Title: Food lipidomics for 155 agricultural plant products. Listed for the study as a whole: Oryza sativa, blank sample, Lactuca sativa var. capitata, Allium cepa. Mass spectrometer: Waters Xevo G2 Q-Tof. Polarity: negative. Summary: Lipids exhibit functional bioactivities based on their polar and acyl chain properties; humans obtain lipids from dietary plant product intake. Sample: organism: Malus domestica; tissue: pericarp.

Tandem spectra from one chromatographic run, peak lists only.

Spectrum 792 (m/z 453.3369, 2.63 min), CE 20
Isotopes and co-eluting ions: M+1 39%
strong (>30%): 453.338
weak (<5%): 120.981 375.283 377.283 407.327 408.302 408.341

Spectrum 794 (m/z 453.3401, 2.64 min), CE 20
strong (>30%): 453.340
weak (<5%): 279.809 295.232 407.324

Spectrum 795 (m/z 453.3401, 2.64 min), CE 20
strong (>30%): 453.336
weak (<5%): 107.128 172.859 225.158 389.296 407.334 408.320

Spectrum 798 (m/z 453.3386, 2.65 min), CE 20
strong (>30%): 453.336
medium (5-30%): 407.341
weak (<5%): 107.897 152.937 166.847 200.855

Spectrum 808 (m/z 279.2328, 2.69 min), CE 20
strong (>30%): 279.241

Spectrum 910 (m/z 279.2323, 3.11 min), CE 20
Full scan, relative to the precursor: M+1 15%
strong (>30%): 119.311 191.751 245.831

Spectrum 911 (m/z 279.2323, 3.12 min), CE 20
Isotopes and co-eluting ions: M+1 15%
strong (>30%): 216.221 261.218 279.229

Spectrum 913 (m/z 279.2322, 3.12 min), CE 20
strong (>30%): 118.469 168.026 208.525 235.201

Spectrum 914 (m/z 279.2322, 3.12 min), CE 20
strong (>30%): 158.113

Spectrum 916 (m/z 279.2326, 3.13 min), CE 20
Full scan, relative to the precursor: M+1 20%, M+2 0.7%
strong (>30%): 279.236
medium (5-30%): 210.966 222.861

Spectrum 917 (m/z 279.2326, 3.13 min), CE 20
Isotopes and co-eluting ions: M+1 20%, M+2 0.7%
strong (>30%): 111.284 174.771 203.865 222.463

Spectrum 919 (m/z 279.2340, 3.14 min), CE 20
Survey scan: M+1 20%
strong (>30%): 104.021 116.080

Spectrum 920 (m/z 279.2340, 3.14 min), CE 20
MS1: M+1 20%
strong (>30%): 279.232
medium (5-30%): 148.903

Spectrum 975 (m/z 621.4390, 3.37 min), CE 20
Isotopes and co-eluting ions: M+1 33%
strong (>30%): 558.540

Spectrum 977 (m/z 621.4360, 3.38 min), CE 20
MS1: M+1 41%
strong (>30%): 571.237

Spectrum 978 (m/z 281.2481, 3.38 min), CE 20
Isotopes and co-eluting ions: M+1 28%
strong (>30%): 101.928 281.245

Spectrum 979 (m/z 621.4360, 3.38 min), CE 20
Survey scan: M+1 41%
strong (>30%): 141.398

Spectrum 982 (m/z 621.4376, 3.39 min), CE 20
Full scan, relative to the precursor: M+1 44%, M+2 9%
strong (>30%): 621.444

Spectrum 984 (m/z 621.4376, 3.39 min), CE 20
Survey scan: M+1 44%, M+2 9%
strong (>30%): 113.018

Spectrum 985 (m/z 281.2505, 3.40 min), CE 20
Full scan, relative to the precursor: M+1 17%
strong (>30%): 178.840

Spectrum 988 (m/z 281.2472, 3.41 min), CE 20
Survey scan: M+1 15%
strong (>30%): 281.251
medium (5-30%): 100.927

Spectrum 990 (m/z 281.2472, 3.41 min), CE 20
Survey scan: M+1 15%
strong (>30%): 239.223 281.247

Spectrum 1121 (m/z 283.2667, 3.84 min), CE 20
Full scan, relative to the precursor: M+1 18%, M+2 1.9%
strong (>30%): 283.250 283.269

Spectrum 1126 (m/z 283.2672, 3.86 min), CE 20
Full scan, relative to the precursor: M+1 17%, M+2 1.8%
strong (>30%): 283.269
medium (5-30%): 102.056 115.447 279.660

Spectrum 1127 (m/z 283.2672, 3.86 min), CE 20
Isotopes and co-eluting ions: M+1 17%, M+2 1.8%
strong (>30%): 101.194 166.280

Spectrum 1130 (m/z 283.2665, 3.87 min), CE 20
strong (>30%): 283.267
medium (5-30%): 132.741

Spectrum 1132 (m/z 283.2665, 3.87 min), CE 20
strong (>30%): 283.265

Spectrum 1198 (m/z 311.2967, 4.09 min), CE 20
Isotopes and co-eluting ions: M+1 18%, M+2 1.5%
strong (>30%): 311.295
weak (<5%): 293.282

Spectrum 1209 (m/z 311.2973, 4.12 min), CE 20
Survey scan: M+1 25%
strong (>30%): 311.300
weak (<5%): 186.892 293.271

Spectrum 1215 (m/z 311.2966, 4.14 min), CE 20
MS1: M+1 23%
strong (>30%): 103.258 108.208 137.383 188.960

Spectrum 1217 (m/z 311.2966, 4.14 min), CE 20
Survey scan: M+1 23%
strong (>30%): 311.293
medium (5-30%): 174.866

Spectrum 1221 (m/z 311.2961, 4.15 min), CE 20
strong (>30%): 133.116 169.727

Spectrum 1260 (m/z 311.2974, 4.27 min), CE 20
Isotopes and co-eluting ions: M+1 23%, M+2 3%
strong (>30%): 311.295
weak (<5%): 208.873

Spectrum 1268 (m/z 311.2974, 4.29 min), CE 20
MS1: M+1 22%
strong (>30%): 311.298
weak (<5%): 259.795

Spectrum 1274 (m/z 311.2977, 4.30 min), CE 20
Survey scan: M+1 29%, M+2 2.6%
strong (>30%): 311.297

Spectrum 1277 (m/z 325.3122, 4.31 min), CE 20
strong (>30%): 137.741 168.929 243.465
medium (5-30%): 199.606

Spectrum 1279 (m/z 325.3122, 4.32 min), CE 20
strong (>30%): 325.313
weak (<5%): 325.347

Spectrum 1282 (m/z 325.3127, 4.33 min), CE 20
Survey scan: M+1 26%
strong (>30%): 104.827 132.747 149.586 178.835
medium (5-30%): 106.755 242.527

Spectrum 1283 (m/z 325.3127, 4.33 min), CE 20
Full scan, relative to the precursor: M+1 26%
strong (>30%): 325.309
medium (5-30%): 109.094 137.116

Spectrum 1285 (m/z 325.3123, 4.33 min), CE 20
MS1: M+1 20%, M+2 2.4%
strong (>30%): 325.312
medium (5-30%): 166.500 208.866
weak (<5%): 209.701

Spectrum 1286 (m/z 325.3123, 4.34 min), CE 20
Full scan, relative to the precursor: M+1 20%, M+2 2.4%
strong (>30%): 325.315
medium (5-30%): 180.852 217.777 244.065
weak (<5%): 122.907 244.051

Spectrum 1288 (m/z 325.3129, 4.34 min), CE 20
strong (>30%): 189.237 265.825 267.817

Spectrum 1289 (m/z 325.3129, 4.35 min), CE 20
strong (>30%): 325.312
medium (5-30%): 182.181

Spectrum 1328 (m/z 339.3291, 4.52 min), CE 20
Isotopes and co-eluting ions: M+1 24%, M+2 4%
strong (>30%): 339.326
medium (5-30%): 334.391
weak (<5%): 154.994 212.254 311.805 321.332

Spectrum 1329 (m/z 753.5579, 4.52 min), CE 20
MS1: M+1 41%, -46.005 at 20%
strong (>30%): 279.234
medium (5-30%): 269.241 281.259 282.268 283.260 492.311

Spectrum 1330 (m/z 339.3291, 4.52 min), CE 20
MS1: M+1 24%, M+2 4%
strong (>30%): 339.329
weak (<5%): 137.867 221.872 222.804

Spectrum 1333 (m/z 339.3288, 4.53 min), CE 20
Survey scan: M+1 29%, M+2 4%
strong (>30%): 339.331
weak (<5%): 127.962 180.854 197.923 220.830

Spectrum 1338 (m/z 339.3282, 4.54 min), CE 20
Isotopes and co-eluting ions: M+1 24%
strong (>30%): 339.329
weak (<5%): 186.472 285.793 322.326 334.608

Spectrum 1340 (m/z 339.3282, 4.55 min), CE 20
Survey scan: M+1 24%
strong (>30%): 339.330
weak (<5%): 183.013 228.040

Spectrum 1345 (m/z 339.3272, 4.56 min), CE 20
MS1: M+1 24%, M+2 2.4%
strong (>30%): 339.328
weak (<5%): 161.894 184.145

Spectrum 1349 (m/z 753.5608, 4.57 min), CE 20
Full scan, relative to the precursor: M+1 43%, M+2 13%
strong (>30%): 178.846 279.230 281.236 307.267
